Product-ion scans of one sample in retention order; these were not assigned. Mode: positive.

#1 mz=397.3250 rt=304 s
<msms>
<p mz="397.3252" intensity="306"/>
<p mz="380.3168" intensity="417"/>
<p mz="379.3136" intensity="1000"/>
</msms>

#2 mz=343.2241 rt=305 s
<msms>
<p mz="303.1935" intensity="1000"/>
<p mz="263.2404" intensity="173"/>
<p mz="240.2357" intensity="599"/>
<p mz="163.0771" intensity="306"/>
<p mz="123.1179" intensity="172"/>
<p mz="121.1028" intensity="192"/>
<p mz="109.1025" intensity="330"/>
<p mz="107.0866" intensity="198"/>
<p mz="105.0346" intensity="220"/>
<p mz="97.1020" intensity="417"/>
<p mz="95.0868" intensity="708"/>
<p mz="95.0173" intensity="855"/>
<p mz="83.0865" intensity="312"/>
<p mz="81.0711" intensity="893"/>
</msms>

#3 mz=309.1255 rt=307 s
<msms>
<p mz="293.2126" intensity="120"/>
<p mz="291.1961" intensity="100"/>
<p mz="288.1131" intensity="85"/>
<p mz="287.1178" intensity="90"/>
<p mz="286.1104" intensity="760"/>
<p mz="281.1075" intensity="126"/>
<p mz="268.1017" intensity="219"/>
<p mz="264.1019" intensity="250"/>
<p mz="263.0936" intensity="1000"/>
<p mz="243.0698" intensity="145"/>
<p mz="179.0524" intensity="94"/>
<p mz="113.9646" intensity="94"/>
<p mz="109.1026" intensity="74"/>
<p mz="90.9777" intensity="123"/>
</msms>

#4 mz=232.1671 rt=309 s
<msms>
<p mz="232.1711" intensity="1000"/>
<p mz="193.1337" intensity="258"/>
<p mz="191.1066" intensity="68"/>
<p mz="148.0884" intensity="78"/>
<p mz="124.0886" intensity="75"/>
<p mz="113.9645" intensity="70"/>
<p mz="86.0779" intensity="60"/>
</msms>

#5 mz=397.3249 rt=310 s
<msms>
<p mz="397.3244" intensity="326"/>
<p mz="381.3191" intensity="60"/>
<p mz="380.3164" intensity="394"/>
<p mz="379.3136" intensity="1000"/>
<p mz="353.1805" intensity="55"/>
<p mz="335.1720" intensity="78"/>
<p mz="296.2942" intensity="383"/>
</msms>

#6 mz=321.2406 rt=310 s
<msms>
<p mz="321.2453" intensity="1000"/>
<p mz="305.2106" intensity="813"/>
<p mz="303.2348" intensity="51"/>
<p mz="303.2002" intensity="55"/>
<p mz="300.1300" intensity="177"/>
<p mz="287.1992" intensity="275"/>
<p mz="275.2026" intensity="56"/>
<p mz="263.2027" intensity="61"/>
<p mz="259.2082" intensity="60"/>
<p mz="133.1028" intensity="57"/>
<p mz="109.1025" intensity="63"/>
<p mz="101.0610" intensity="53"/>
<p mz="95.0865" intensity="52"/>
<p mz="81.0710" intensity="63"/>
</msms>

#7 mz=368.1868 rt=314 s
<msms>
<p mz="345.1637" intensity="142"/>
<p mz="333.2845" intensity="60"/>
<p mz="328.1635" intensity="245"/>
<p mz="327.1978" intensity="372"/>
<p mz="327.1661" intensity="851"/>
<p mz="327.0833" intensity="161"/>
<p mz="325.1509" intensity="151"/>
<p mz="310.1597" intensity="253"/>
<p mz="309.1508" intensity="1000"/>
<p mz="307.1352" intensity="286"/>
<p mz="305.2156" intensity="112"/>
<p mz="299.1346" intensity="71"/>
<p mz="281.1240" intensity="66"/>
<p mz="101.0715" intensity="274"/>
</msms>

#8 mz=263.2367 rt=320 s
<msms>
<p mz="245.2262" intensity="773"/>
<p mz="163.1480" intensity="253"/>
<p mz="161.1346" intensity="331"/>
<p mz="149.1327" intensity="244"/>
<p mz="147.1166" intensity="236"/>
<p mz="135.1167" intensity="292"/>
<p mz="133.1011" intensity="357"/>
<p mz="123.1170" intensity="481"/>
<p mz="121.1015" intensity="357"/>
<p mz="109.1014" intensity="723"/>
<p mz="107.0859" intensity="281"/>
<p mz="95.0859" intensity="1000"/>
<p mz="93.0712" intensity="299"/>
<p mz="81.0704" intensity="708"/>
</msms>

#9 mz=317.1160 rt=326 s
<msms>
<p mz="317.1204" intensity="453"/>
<p mz="276.0526" intensity="744"/>
<p mz="274.0524" intensity="974"/>
<p mz="251.0367" intensity="826"/>
<p mz="227.9713" intensity="393"/>
<p mz="219.9902" intensity="454"/>
<p mz="212.9844" intensity="380"/>
<p mz="210.9690" intensity="361"/>
<p mz="200.9842" intensity="378"/>
<p mz="198.9688" intensity="346"/>
<p mz="196.9739" intensity="435"/>
<p mz="194.9739" intensity="1000"/>
<p mz="182.9740" intensity="339"/>
<p mz="166.9790" intensity="537"/>
</msms>

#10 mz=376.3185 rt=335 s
<msms>
<p mz="376.3183" intensity="1000"/>
<p mz="355.1951" intensity="14"/>
<p mz="353.1830" intensity="28"/>
<p mz="337.1838" intensity="26"/>
<p mz="336.1707" intensity="15"/>
<p mz="335.1657" intensity="87"/>
<p mz="333.1535" intensity="9"/>
<p mz="331.2645" intensity="26"/>
<p mz="331.1414" intensity="8"/>
<p mz="195.1241" intensity="8"/>
<p mz="133.0868" intensity="20"/>
<p mz="95.0870" intensity="8"/>
<p mz="89.0611" intensity="28"/>
<p mz="85.1022" intensity="11"/>
</msms>

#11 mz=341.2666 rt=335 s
<msms>
<p mz="341.2666" intensity="1000"/>
<p mz="307.2672" intensity="15"/>
<p mz="302.1459" intensity="22"/>
<p mz="301.1407" intensity="216"/>
<p mz="295.8964" intensity="42"/>
<p mz="267.9002" intensity="11"/>
<p mz="163.0753" intensity="99"/>
<p mz="135.1182" intensity="11"/>
<p mz="109.1024" intensity="28"/>
<p mz="105.0349" intensity="61"/>
<p mz="95.0869" intensity="28"/>
<p mz="95.0171" intensity="16"/>
<p mz="83.0866" intensity="15"/>
<p mz="81.0712" intensity="31"/>
</msms>

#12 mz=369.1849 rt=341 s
<msms>
<p mz="341.1682" intensity="323"/>
<p mz="329.2440" intensity="452"/>
<p mz="327.2285" intensity="446"/>
<p mz="323.1525" intensity="686"/>
<p mz="305.1412" intensity="1000"/>
<p mz="285.1181" intensity="239"/>
<p mz="191.0035" intensity="589"/>
<p mz="179.0036" intensity="570"/>
<p mz="176.9877" intensity="453"/>
<p mz="175.0084" intensity="282"/>
<p mz="118.9685" intensity="285"/>
<p mz="95.0868" intensity="344"/>
<p mz="85.0765" intensity="418"/>
<p mz="78.0377" intensity="395"/>
</msms>

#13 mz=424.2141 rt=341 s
<msms>
<p mz="378.2086" intensity="50"/>
<p mz="356.1957" intensity="248"/>
<p mz="355.1928" intensity="971"/>
<p mz="353.1776" intensity="69"/>
<p mz="339.1847" intensity="64"/>
<p mz="338.1852" intensity="280"/>
<p mz="337.1822" intensity="1000"/>
<p mz="336.1684" intensity="87"/>
<p mz="335.1666" intensity="328"/>
<p mz="333.1511" intensity="78"/>
</msms>

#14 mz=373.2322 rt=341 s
<msms>
<p mz="373.2343" intensity="283"/>
<p mz="329.2482" intensity="47"/>
<p mz="328.2305" intensity="234"/>
<p mz="327.2269" intensity="1000"/>
<p mz="327.1920" intensity="48"/>
<p mz="123.9659" intensity="41"/>
<p mz="90.9772" intensity="689"/>
</msms>

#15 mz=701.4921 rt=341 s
<msms>
<p mz="374.2370" intensity="196"/>
<p mz="373.2323" intensity="1000"/>
<p mz="373.1887" intensity="41"/>
<p mz="328.2361" intensity="177"/>
<p mz="327.2265" intensity="811"/>
<p mz="327.1912" intensity="46"/>
<p mz="90.9771" intensity="399"/>
</msms>

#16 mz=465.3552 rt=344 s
<msms>
<p mz="465.3551" intensity="1000"/>
<p mz="421.3600" intensity="21"/>
<p mz="356.1970" intensity="53"/>
<p mz="355.1927" intensity="205"/>
<p mz="353.2359" intensity="30"/>
<p mz="339.1838" intensity="48"/>
<p mz="338.1857" intensity="57"/>
<p mz="337.1822" intensity="222"/>
<p mz="335.1663" intensity="57"/>
<p mz="239.1497" intensity="39"/>
<p mz="171.1398" intensity="32"/>
<p mz="133.0858" intensity="40"/>
<p mz="89.0603" intensity="61"/>
<p mz="85.1023" intensity="22"/>
</msms>

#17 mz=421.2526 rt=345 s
<msms>
<p mz="375.2239" intensity="369"/>
<p mz="358.2128" intensity="236"/>
<p mz="357.2085" intensity="1000"/>
<p mz="355.1917" intensity="209"/>
<p mz="339.1971" intensity="152"/>
<p mz="337.1811" intensity="228"/>
<p mz="335.1751" intensity="411"/>
<p mz="195.1230" intensity="290"/>
<p mz="172.1413" intensity="157"/>
<p mz="171.1379" intensity="667"/>
<p mz="149.0252" intensity="256"/>
<p mz="133.0875" intensity="146"/>
<p mz="89.0602" intensity="206"/>
<p mz="85.1025" intensity="142"/>
</msms>

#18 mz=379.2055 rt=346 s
<msms>
<p mz="355.1927" intensity="213"/>
<p mz="338.1861" intensity="134"/>
<p mz="337.1879" intensity="186"/>
<p mz="335.1703" intensity="295"/>
<p mz="333.1721" intensity="704"/>
<p mz="317.1694" intensity="147"/>
<p mz="316.1647" intensity="216"/>
<p mz="315.1614" intensity="1000"/>
<p mz="313.1455" intensity="209"/>
<p mz="297.1563" intensity="141"/>
<p mz="295.1355" intensity="244"/>
<p mz="293.1248" intensity="143"/>
<p mz="189.0082" intensity="142"/>
<p mz="89.0609" intensity="136"/>
</msms>

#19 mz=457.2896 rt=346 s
<msms>
<p mz="316.1658" intensity="184"/>
<p mz="315.1617" intensity="1000"/>
<p mz="261.0448" intensity="213"/>
<p mz="245.1251" intensity="171"/>
<p mz="197.0735" intensity="142"/>
<p mz="107.1178" intensity="151"/>
<p mz="95.0867" intensity="264"/>
<p mz="87.0928" intensity="193"/>
<p mz="85.0772" intensity="282"/>
</msms>

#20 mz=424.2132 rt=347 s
<msms>
<p mz="356.1968" intensity="275"/>
<p mz="355.1924" intensity="1000"/>
<p mz="353.1830" intensity="96"/>
<p mz="338.1852" intensity="319"/>
<p mz="337.1821" intensity="932"/>
<p mz="336.1763" intensity="114"/>
<p mz="335.1658" intensity="345"/>
<p mz="333.1566" intensity="42"/>
<p mz="191.0029" intensity="42"/>
<p mz="189.0065" intensity="57"/>
<p mz="85.0766" intensity="237"/>
</msms>

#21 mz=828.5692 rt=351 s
<msms>
<p mz="579.3760" intensity="159"/>
<p mz="434.3000" intensity="356"/>
<p mz="433.2981" intensity="1000"/>
<p mz="379.2513" intensity="276"/>
<p mz="325.0777" intensity="156"/>
<p mz="293.1413" intensity="144"/>
<p mz="267.0902" intensity="169"/>
<p mz="254.9626" intensity="142"/>
<p mz="229.0013" intensity="558"/>
<p mz="214.9857" intensity="168"/>
<p mz="213.0061" intensity="181"/>
<p mz="209.0477" intensity="196"/>
<p mz="147.1199" intensity="345"/>
<p mz="91.0578" intensity="191"/>
</msms>

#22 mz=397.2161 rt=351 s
<msms>
<p mz="369.2012" intensity="209"/>
<p mz="352.1933" intensity="211"/>
<p mz="351.1838" intensity="652"/>
<p mz="333.1729" intensity="1000"/>
<p mz="282.2839" intensity="205"/>
<p mz="191.0008" intensity="719"/>
<p mz="179.0033" intensity="378"/>
<p mz="176.9877" intensity="483"/>
<p mz="175.0084" intensity="390"/>
<p mz="160.9901" intensity="272"/>
<p mz="147.0130" intensity="219"/>
<p mz="142.1226" intensity="269"/>
<p mz="118.9674" intensity="272"/>
<p mz="95.0870" intensity="216"/>
</msms>

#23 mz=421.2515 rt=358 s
<msms>
<p mz="376.2279" intensity="121"/>
<p mz="375.2260" intensity="454"/>
<p mz="359.2157" intensity="194"/>
<p mz="358.2104" intensity="263"/>
<p mz="357.2084" intensity="1000"/>
<p mz="355.1926" intensity="295"/>
<p mz="339.2041" intensity="160"/>
<p mz="337.1823" intensity="221"/>
<p mz="335.1655" intensity="296"/>
<p mz="195.1253" intensity="128"/>
<p mz="189.0083" intensity="125"/>
<p mz="174.9914" intensity="99"/>
<p mz="89.0612" intensity="144"/>
<p mz="85.0771" intensity="53"/>
</msms>

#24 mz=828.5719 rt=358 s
<msms>
<p mz="579.3742" intensity="200"/>
<p mz="434.2995" intensity="323"/>
<p mz="433.2982" intensity="1000"/>
<p mz="379.2517" intensity="277"/>
<p mz="325.0825" intensity="170"/>
<p mz="293.1465" intensity="155"/>
<p mz="254.9631" intensity="259"/>
<p mz="247.0125" intensity="199"/>
<p mz="229.0013" intensity="598"/>
<p mz="214.9888" intensity="185"/>
<p mz="213.0093" intensity="186"/>
<p mz="209.0509" intensity="181"/>
<p mz="147.1201" intensity="333"/>
<p mz="91.0578" intensity="211"/>
</msms>

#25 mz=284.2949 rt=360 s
<msms>
<p mz="279.0552" intensity="60"/>
<p mz="269.1349" intensity="62"/>
<p mz="262.0445" intensity="210"/>
<p mz="261.8945" intensity="381"/>
<p mz="261.0417" intensity="1000"/>
<p mz="256.8930" intensity="124"/>
<p mz="238.8786" intensity="209"/>
<p mz="233.8995" intensity="437"/>
<p mz="225.0229" intensity="104"/>
<p mz="210.8863" intensity="130"/>
<p mz="202.1099" intensity="64"/>
<p mz="116.9735" intensity="191"/>
<p mz="110.0728" intensity="59"/>
<p mz="83.0866" intensity="62"/>
</msms>

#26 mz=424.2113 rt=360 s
<msms>
<p mz="379.2228" intensity="169"/>
<p mz="361.2118" intensity="214"/>
<p mz="360.2158" intensity="124"/>
<p mz="359.2098" intensity="223"/>
<p mz="356.2025" intensity="230"/>
<p mz="355.1931" intensity="1000"/>
<p mz="338.1913" intensity="181"/>
<p mz="337.1825" intensity="925"/>
<p mz="335.1721" intensity="326"/>
<p mz="191.0035" intensity="160"/>
<p mz="189.0080" intensity="279"/>
<p mz="177.0083" intensity="152"/>
<p mz="176.9875" intensity="136"/>
<p mz="174.9922" intensity="198"/>
</msms>

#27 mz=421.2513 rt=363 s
<msms>
<p mz="377.2200" intensity="93"/>
<p mz="376.2216" intensity="117"/>
<p mz="375.2187" intensity="400"/>
<p mz="359.2094" intensity="167"/>
<p mz="358.2114" intensity="281"/>
<p mz="357.2083" intensity="1000"/>
<p mz="355.1927" intensity="193"/>
<p mz="341.1977" intensity="61"/>
<p mz="339.1974" intensity="174"/>
<p mz="337.1824" intensity="207"/>
<p mz="335.1665" intensity="182"/>
<p mz="189.0054" intensity="102"/>
<p mz="174.9900" intensity="72"/>
<p mz="173.0107" intensity="61"/>
</msms>

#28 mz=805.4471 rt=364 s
<msms>
<p mz="770.6744" intensity="75"/>
<p mz="769.6707" intensity="66"/>
<p mz="742.4076" intensity="168"/>
<p mz="741.4048" intensity="335"/>
<p mz="725.3967" intensity="219"/>
<p mz="724.3965" intensity="583"/>
<p mz="723.3936" intensity="1000"/>
<p mz="448.1512" intensity="83"/>
<p mz="447.1487" intensity="271"/>
<p mz="445.1336" intensity="71"/>
<p mz="357.2086" intensity="101"/>
<p mz="355.1923" intensity="84"/>
<p mz="337.1819" intensity="97"/>
<p mz="335.1656" intensity="83"/>
</msms>

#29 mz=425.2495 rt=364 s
<msms>
<p mz="379.2141" intensity="629"/>
<p mz="362.2082" intensity="281"/>
<p mz="361.2044" intensity="1000"/>
<p mz="343.1938" intensity="329"/>
<p mz="337.1835" intensity="232"/>
<p mz="205.0167" intensity="306"/>
<p mz="193.0165" intensity="235"/>
<p mz="191.0009" intensity="983"/>
<p mz="189.0242" intensity="289"/>
<p mz="179.0007" intensity="438"/>
<p mz="176.9851" intensity="738"/>
<p mz="175.0084" intensity="461"/>
<p mz="174.9920" intensity="237"/>
<p mz="118.9676" intensity="302"/>
</msms>

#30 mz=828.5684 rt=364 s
<msms>
<p mz="579.3754" intensity="175"/>
<p mz="434.3001" intensity="365"/>
<p mz="433.2982" intensity="1000"/>
<p mz="379.2509" intensity="259"/>
<p mz="325.0770" intensity="240"/>
<p mz="281.1055" intensity="199"/>
<p mz="267.0899" intensity="181"/>
<p mz="247.0115" intensity="215"/>
<p mz="229.0013" intensity="727"/>
<p mz="214.9856" intensity="261"/>
<p mz="213.0064" intensity="190"/>
<p mz="209.0479" intensity="203"/>
<p mz="147.1199" intensity="401"/>
<p mz="91.0578" intensity="220"/>
</msms>

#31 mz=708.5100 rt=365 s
<msms>
<p mz="665.4637" intensity="64"/>
<p mz="664.4564" intensity="299"/>
<p mz="663.4534" intensity="365"/>
<p mz="608.3946" intensity="300"/>
<p mz="607.3907" intensity="447"/>
<p mz="552.3312" intensity="303"/>
<p mz="551.3284" intensity="496"/>
<p mz="497.2721" intensity="83"/>
<p mz="496.2689" intensity="465"/>
<p mz="495.2654" intensity="1000"/>
<p mz="440.2065" intensity="234"/>
<p mz="439.2030" intensity="554"/>
<p mz="383.1402" intensity="284"/>
<p mz="327.0774" intensity="92"/>
</msms>

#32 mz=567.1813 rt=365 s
<msms>
<p mz="522.1546" intensity="66"/>
<p mz="521.1500" intensity="186"/>
<p mz="505.1401" intensity="261"/>
<p mz="504.1421" intensity="309"/>
<p mz="503.1389" intensity="1000"/>
<p mz="486.1415" intensity="63"/>
<p mz="485.1282" intensity="189"/>
<p mz="447.1483" intensity="164"/>
<p mz="375.2189" intensity="73"/>
<p mz="358.2178" intensity="60"/>
<p mz="357.2085" intensity="171"/>
<p mz="355.1919" intensity="80"/>
<p mz="337.1829" intensity="100"/>
<p mz="335.1671" intensity="58"/>
</msms>

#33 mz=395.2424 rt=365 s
<msms>
<p mz="395.2400" intensity="1000"/>
<p mz="350.2441" intensity="72"/>
<p mz="349.2345" intensity="408"/>
<p mz="349.1945" intensity="42"/>
<p mz="331.1823" intensity="24"/>
<p mz="309.1540" intensity="48"/>
<p mz="303.2290" intensity="146"/>
<p mz="189.0077" intensity="47"/>
<p mz="174.9918" intensity="26"/>
<p mz="173.0120" intensity="24"/>
<p mz="112.0884" intensity="72"/>
<p mz="110.0716" intensity="200"/>
<p mz="85.0771" intensity="31"/>
<p mz="83.0869" intensity="24"/>
</msms>

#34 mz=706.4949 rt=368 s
<msms>
<p mz="664.4558" intensity="159"/>
<p mz="663.4534" intensity="451"/>
<p mz="608.3937" intensity="200"/>
<p mz="607.3909" intensity="518"/>
<p mz="552.3312" intensity="147"/>
<p mz="551.3276" intensity="516"/>
<p mz="496.2685" intensity="298"/>
<p mz="495.2656" intensity="1000"/>
<p mz="440.2062" intensity="119"/>
<p mz="439.2030" intensity="561"/>
<p mz="384.1435" intensity="52"/>
<p mz="383.1404" intensity="240"/>
<p mz="327.0775" intensity="72"/>
</msms>

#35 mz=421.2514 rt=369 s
<msms>
<p mz="377.2204" intensity="127"/>
<p mz="376.2220" intensity="103"/>
<p mz="375.2184" intensity="433"/>
<p mz="359.2089" intensity="236"/>
<p mz="358.2109" intensity="237"/>
<p mz="357.2083" intensity="1000"/>
<p mz="355.1922" intensity="184"/>
<p mz="341.1979" intensity="85"/>
<p mz="339.1973" intensity="162"/>
<p mz="337.1826" intensity="202"/>
<p mz="335.1655" intensity="176"/>
<p mz="189.0058" intensity="110"/>
<p mz="177.0080" intensity="71"/>
<p mz="174.9901" intensity="100"/>
</msms>

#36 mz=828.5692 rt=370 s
<msms>
<p mz="579.3754" intensity="213"/>
<p mz="434.3002" intensity="333"/>
<p mz="433.2981" intensity="1000"/>
<p mz="379.2506" intensity="233"/>
<p mz="325.0844" intensity="144"/>
<p mz="267.0944" intensity="140"/>
<p mz="247.0159" intensity="167"/>
<p mz="240.9870" intensity="140"/>
<p mz="229.0015" intensity="630"/>
<p mz="214.9861" intensity="198"/>
<p mz="213.0093" intensity="236"/>
<p mz="209.0509" intensity="168"/>
<p mz="147.1198" intensity="371"/>
<p mz="91.0578" intensity="236"/>
</msms>

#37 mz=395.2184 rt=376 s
<msms>
<p mz="350.8749" intensity="243"/>
<p mz="349.2402" intensity="743"/>
<p mz="349.1940" intensity="974"/>
<p mz="333.1786" intensity="457"/>
<p mz="331.1839" intensity="1000"/>
<p mz="327.1658" intensity="207"/>
<p mz="309.1531" intensity="238"/>
<p mz="256.8868" intensity="219"/>
<p mz="189.0085" intensity="845"/>
<p mz="177.0081" intensity="477"/>
<p mz="174.9923" intensity="688"/>
<p mz="173.0131" intensity="688"/>
<p mz="158.9963" intensity="242"/>
<p mz="116.9730" intensity="244"/>
</msms>

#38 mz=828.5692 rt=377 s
<msms>
<p mz="579.3740" intensity="168"/>
<p mz="434.3005" intensity="391"/>
<p mz="433.2984" intensity="1000"/>
<p mz="379.2513" intensity="284"/>
<p mz="325.0832" intensity="141"/>
<p mz="293.1420" intensity="164"/>
<p mz="281.1059" intensity="167"/>
<p mz="254.9996" intensity="190"/>
<p mz="247.0121" intensity="173"/>
<p mz="229.0012" intensity="663"/>
<p mz="214.9857" intensity="192"/>
<p mz="213.0073" intensity="203"/>
<p mz="209.0481" intensity="181"/>
<p mz="147.1200" intensity="404"/>
</msms>

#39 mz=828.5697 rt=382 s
<msms>
<p mz="434.3011" intensity="386"/>
<p mz="433.2980" intensity="1000"/>
<p mz="409.1736" intensity="154"/>
<p mz="379.2495" intensity="260"/>
<p mz="325.0762" intensity="225"/>
<p mz="293.1421" intensity="160"/>
<p mz="281.1099" intensity="155"/>
<p mz="267.0895" intensity="159"/>
<p mz="229.0013" intensity="538"/>
<p mz="214.9852" intensity="194"/>
<p mz="213.0068" intensity="236"/>
<p mz="209.0506" intensity="166"/>
<p mz="147.1200" intensity="325"/>
<p mz="91.0578" intensity="205"/>
</msms>

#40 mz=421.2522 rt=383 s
<msms>
<p mz="377.2260" intensity="165"/>
<p mz="376.2278" intensity="179"/>
<p mz="375.2171" intensity="519"/>
<p mz="359.2074" intensity="378"/>
<p mz="358.2164" intensity="232"/>
<p mz="357.2077" intensity="1000"/>
<p mz="355.1989" intensity="279"/>
<p mz="341.2022" intensity="93"/>
<p mz="339.2015" intensity="83"/>
<p mz="337.1863" intensity="175"/>
<p mz="335.1725" intensity="211"/>
<p mz="189.0079" intensity="184"/>
<p mz="177.0072" intensity="90"/>
<p mz="173.0123" intensity="163"/>
</msms>

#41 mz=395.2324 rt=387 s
<msms>
<p mz="350.2421" intensity="165"/>
<p mz="349.2400" intensity="1000"/>
<p mz="349.1931" intensity="545"/>
<p mz="331.1779" intensity="843"/>
<p mz="189.0083" intensity="579"/>
<p mz="185.0119" intensity="260"/>
<p mz="177.0068" intensity="208"/>
<p mz="174.9919" intensity="411"/>
<p mz="173.0117" intensity="231"/>
<p mz="116.9727" intensity="225"/>
<p mz="110.0721" intensity="202"/>
<p mz="109.1018" intensity="191"/>
<p mz="97.1025" intensity="187"/>
<p mz="85.0661" intensity="177"/>
</msms>

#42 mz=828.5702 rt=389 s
<msms>
<p mz="579.3725" intensity="163"/>
<p mz="434.3006" intensity="405"/>
<p mz="433.2980" intensity="1000"/>
<p mz="379.2513" intensity="271"/>
<p mz="325.0782" intensity="223"/>
<p mz="281.1069" intensity="162"/>
<p mz="254.9623" intensity="213"/>
<p mz="247.0119" intensity="204"/>
<p mz="229.0013" intensity="735"/>
<p mz="214.9856" intensity="239"/>
<p mz="213.0069" intensity="274"/>
<p mz="209.0482" intensity="176"/>
<p mz="147.1219" intensity="355"/>
<p mz="91.0578" intensity="208"/>
</msms>

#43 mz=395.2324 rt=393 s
<msms>
<p mz="350.2427" intensity="197"/>
<p mz="349.2408" intensity="734"/>
<p mz="349.1935" intensity="548"/>
<p mz="333.1758" intensity="130"/>
<p mz="331.1775" intensity="1000"/>
<p mz="313.1711" intensity="153"/>
<p mz="209.0860" intensity="134"/>
<p mz="189.0084" intensity="464"/>
<p mz="177.0080" intensity="391"/>
<p mz="174.9921" intensity="361"/>
<p mz="173.0125" intensity="452"/>
<p mz="112.0880" intensity="155"/>
<p mz="110.0725" intensity="165"/>
<p mz="85.0771" intensity="141"/>
</msms>

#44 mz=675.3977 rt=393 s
<msms>
<p mz="228.8997" intensity="49"/>
<p mz="226.8995" intensity="1000"/>
<p mz="226.8792" intensity="46"/>
<p mz="146.9334" intensity="199"/>
<p mz="98.9845" intensity="226"/>
</msms>

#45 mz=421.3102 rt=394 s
<msms>
<p mz="421.3096" intensity="1000"/>
<p mz="377.2264" intensity="21"/>
<p mz="375.2250" intensity="14"/>
<p mz="366.2503" intensity="70"/>
<p mz="365.2470" intensity="178"/>
<p mz="359.2100" intensity="27"/>
<p mz="357.2091" intensity="32"/>
<p mz="310.1937" intensity="14"/>
<p mz="309.1839" intensity="46"/>
<p mz="189.0079" intensity="16"/>
<p mz="177.0075" intensity="8"/>
<p mz="174.9919" intensity="13"/>
</msms>

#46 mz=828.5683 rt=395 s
<msms>
<p mz="434.2992" intensity="399"/>
<p mz="433.2975" intensity="1000"/>
<p mz="379.2504" intensity="314"/>
<p mz="325.0778" intensity="184"/>
<p mz="293.1472" intensity="166"/>
<p mz="255.0031" intensity="174"/>
<p mz="254.9629" intensity="212"/>
<p mz="247.0120" intensity="182"/>
<p mz="229.0013" intensity="718"/>
<p mz="214.9855" intensity="234"/>
<p mz="213.0100" intensity="198"/>
<p mz="209.0480" intensity="190"/>
<p mz="147.1200" intensity="338"/>
<p mz="91.0578" intensity="199"/>
</msms>

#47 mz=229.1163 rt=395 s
<msms>
<p mz="189.1123" intensity="153"/>
<p mz="188.1080" intensity="1000"/>
<p mz="188.0934" intensity="131"/>
<p mz="187.0978" intensity="390"/>
<p mz="165.0104" intensity="108"/>
<p mz="161.0841" intensity="72"/>
<p mz="149.0822" intensity="151"/>
<p mz="148.0886" intensity="153"/>
<p mz="147.0807" intensity="170"/>
<p mz="147.0682" intensity="390"/>
<p mz="130.9666" intensity="98"/>
<p mz="122.0725" intensity="69"/>
<p mz="110.0714" intensity="111"/>
<p mz="106.0405" intensity="106"/>
</msms>

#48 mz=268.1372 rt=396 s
<msms>
<p mz="268.1356" intensity="365"/>
<p mz="227.1071" intensity="322"/>
<p mz="223.1211" intensity="306"/>
<p mz="213.1308" intensity="124"/>
<p mz="200.0958" intensity="116"/>
<p mz="195.1230" intensity="750"/>
<p mz="187.1001" intensity="118"/>
<p mz="159.0682" intensity="101"/>
<p mz="133.0881" intensity="252"/>
<p mz="122.0726" intensity="103"/>
<p mz="110.0727" intensity="212"/>
<p mz="98.9858" intensity="1000"/>
<p mz="95.0872" intensity="351"/>
<p mz="89.0612" intensity="326"/>
</msms>

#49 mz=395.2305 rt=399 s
<msms>
<p mz="349.2407" intensity="1000"/>
<p mz="349.1942" intensity="486"/>
<p mz="333.1764" intensity="143"/>
<p mz="331.1772" intensity="923"/>
<p mz="303.2337" intensity="136"/>
<p mz="203.0228" intensity="185"/>
<p mz="191.0230" intensity="153"/>
<p mz="189.0075" intensity="578"/>
<p mz="177.0070" intensity="316"/>
<p mz="174.9920" intensity="557"/>
<p mz="173.0127" intensity="207"/>
<p mz="158.9961" intensity="172"/>
<p mz="116.9729" intensity="288"/>
<p mz="110.0727" intensity="147"/>
</msms>

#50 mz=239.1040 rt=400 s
<msms>
<p mz="220.1191" intensity="620"/>
<p mz="214.1122" intensity="99"/>
<p mz="202.1087" intensity="1000"/>
<p mz="201.1024" intensity="143"/>
<p mz="200.0959" intensity="354"/>
<p mz="179.0928" intensity="202"/>
<p mz="178.9624" intensity="212"/>
<p mz="174.9826" intensity="100"/>
<p mz="173.0846" intensity="104"/>
<p mz="161.0820" intensity="753"/>
<p mz="159.0686" intensity="218"/>
<p mz="134.0728" intensity="98"/>
<p mz="122.0730" intensity="91"/>
<p mz="120.0572" intensity="96"/>
</msms>

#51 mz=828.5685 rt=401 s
<msms>
<p mz="579.3759" intensity="169"/>
<p mz="434.3003" intensity="329"/>
<p mz="433.2982" intensity="1000"/>
<p mz="379.2508" intensity="291"/>
<p mz="325.0769" intensity="196"/>
<p mz="267.0899" intensity="170"/>
<p mz="254.9991" intensity="145"/>
<p mz="254.9624" intensity="145"/>
<p mz="229.0014" intensity="643"/>
<p mz="214.9856" intensity="196"/>
<p mz="213.0099" intensity="234"/>
<p mz="209.0476" intensity="184"/>
<p mz="147.1200" intensity="261"/>
<p mz="91.0589" intensity="191"/>
</msms>

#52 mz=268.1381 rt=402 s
<msms>
<p mz="268.1350" intensity="385"/>
<p mz="229.1218" intensity="125"/>
<p mz="227.1450" intensity="101"/>
<p mz="227.1037" intensity="412"/>
<p mz="223.1210" intensity="295"/>
<p mz="195.1228" intensity="714"/>
<p mz="187.0861" intensity="108"/>
<p mz="147.0681" intensity="132"/>
<p mz="133.0876" intensity="366"/>
<p mz="110.0722" intensity="190"/>
<p mz="98.9845" intensity="1000"/>
<p mz="95.0865" intensity="111"/>
<p mz="89.0611" intensity="426"/>
<p mz="81.0709" intensity="106"/>
</msms>

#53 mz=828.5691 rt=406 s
<msms>
<p mz="579.3765" intensity="137"/>
<p mz="509.2955" intensity="134"/>
<p mz="434.3005" intensity="352"/>
<p mz="433.2981" intensity="1000"/>
<p mz="379.2506" intensity="293"/>
<p mz="325.0768" intensity="165"/>
<p mz="254.9627" intensity="184"/>
<p mz="247.0119" intensity="190"/>
<p mz="229.0011" intensity="445"/>
<p mz="214.9890" intensity="199"/>
<p mz="213.0065" intensity="180"/>
<p mz="209.0478" intensity="148"/>
<p mz="147.1199" intensity="351"/>
<p mz="91.0589" intensity="143"/>
</msms>

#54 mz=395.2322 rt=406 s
<msms>
<p mz="367.2025" intensity="219"/>
<p mz="349.2413" intensity="1000"/>
<p mz="349.1933" intensity="646"/>
<p mz="333.1776" intensity="353"/>
<p mz="332.1899" intensity="176"/>
<p mz="331.1836" intensity="993"/>
<p mz="203.0230" intensity="188"/>
<p mz="189.0084" intensity="721"/>
<p mz="181.0543" intensity="174"/>
<p mz="177.0074" intensity="188"/>
<p mz="174.9925" intensity="711"/>
<p mz="173.0132" intensity="480"/>
<p mz="116.9850" intensity="316"/>
<p mz="116.9731" intensity="210"/>
</msms>

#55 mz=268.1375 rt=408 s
<msms>
<p mz="229.1211" intensity="135"/>
<p mz="227.1071" intensity="342"/>
<p mz="223.1212" intensity="333"/>
<p mz="195.1230" intensity="707"/>
<p mz="188.0948" intensity="205"/>
<p mz="185.0029" intensity="252"/>
<p mz="161.0835" intensity="133"/>
<p mz="149.0838" intensity="125"/>
<p mz="147.0681" intensity="221"/>
<p mz="133.0877" intensity="233"/>
<p mz="110.0726" intensity="232"/>
<p mz="98.9845" intensity="1000"/>
<p mz="89.0610" intensity="371"/>
<p mz="81.0458" intensity="128"/>
</msms>

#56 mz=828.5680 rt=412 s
<msms>
<p mz="434.3008" intensity="411"/>
<p mz="433.2976" intensity="1000"/>
<p mz="379.2516" intensity="305"/>
<p mz="325.0764" intensity="177"/>
<p mz="281.1050" intensity="165"/>
<p mz="267.0896" intensity="174"/>
<p mz="254.9633" intensity="173"/>
<p mz="247.0119" intensity="163"/>
<p mz="229.0010" intensity="607"/>
<p mz="214.9857" intensity="220"/>
<p mz="213.0064" intensity="203"/>
<p mz="209.0476" intensity="238"/>
<p mz="147.1198" intensity="350"/>
<p mz="91.0577" intensity="234"/>
</msms>

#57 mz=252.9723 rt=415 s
<msms>
<p mz="249.9671" intensity="59"/>
<p mz="247.9709" intensity="140"/>
<p mz="229.9564" intensity="202"/>
<p mz="213.0901" intensity="63"/>
<p mz="135.9702" intensity="118"/>
<p mz="133.9746" intensity="322"/>
<p mz="117.9597" intensity="271"/>
<p mz="115.9643" intensity="1000"/>
<p mz="110.0728" intensity="74"/>
</msms>

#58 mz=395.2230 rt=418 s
<msms>
<p mz="367.2034" intensity="301"/>
<p mz="351.1877" intensity="266"/>
<p mz="349.2398" intensity="1000"/>
<p mz="349.1936" intensity="855"/>
<p mz="333.1781" intensity="492"/>
<p mz="331.1777" intensity="843"/>
<p mz="303.2337" intensity="327"/>
<p mz="203.0234" intensity="184"/>
<p mz="191.0213" intensity="232"/>
<p mz="189.0063" intensity="534"/>
<p mz="177.0081" intensity="337"/>
<p mz="174.9901" intensity="620"/>
<p mz="173.0129" intensity="457"/>
<p mz="116.9735" intensity="315"/>
</msms>

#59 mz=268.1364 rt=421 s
<msms>
<p mz="268.1373" intensity="401"/>
<p mz="229.1235" intensity="291"/>
<p mz="227.1061" intensity="223"/>
<p mz="223.1224" intensity="292"/>
<p mz="195.1229" intensity="959"/>
<p mz="188.0937" intensity="161"/>
<p mz="161.0839" intensity="240"/>
<p mz="147.0672" intensity="211"/>
<p mz="133.0875" intensity="301"/>
<p mz="109.1021" intensity="170"/>
<p mz="98.9846" intensity="1000"/>
<p mz="95.0869" intensity="354"/>
<p mz="89.0612" intensity="463"/>
<p mz="81.0709" intensity="205"/>
</msms>

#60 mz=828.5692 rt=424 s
<msms>
<p mz="579.3847" intensity="137"/>
<p mz="434.2985" intensity="339"/>
<p mz="433.2979" intensity="1000"/>
<p mz="379.2521" intensity="299"/>
<p mz="325.0770" intensity="148"/>
<p mz="267.0904" intensity="159"/>
<p mz="254.9626" intensity="151"/>
<p mz="229.0012" intensity="495"/>
<p mz="217.2014" intensity="140"/>
<p mz="214.9885" intensity="140"/>
<p mz="213.0065" intensity="154"/>
<p mz="209.0483" intensity="151"/>
<p mz="147.1199" intensity="357"/>
<p mz="91.0588" intensity="164"/>
</msms>

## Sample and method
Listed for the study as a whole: Homo sapiens, environmental samples
Instrument: Orbitrap (Q-Exactive)
Preparation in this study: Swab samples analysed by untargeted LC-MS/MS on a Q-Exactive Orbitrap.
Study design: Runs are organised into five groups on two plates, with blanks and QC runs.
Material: swab
Repository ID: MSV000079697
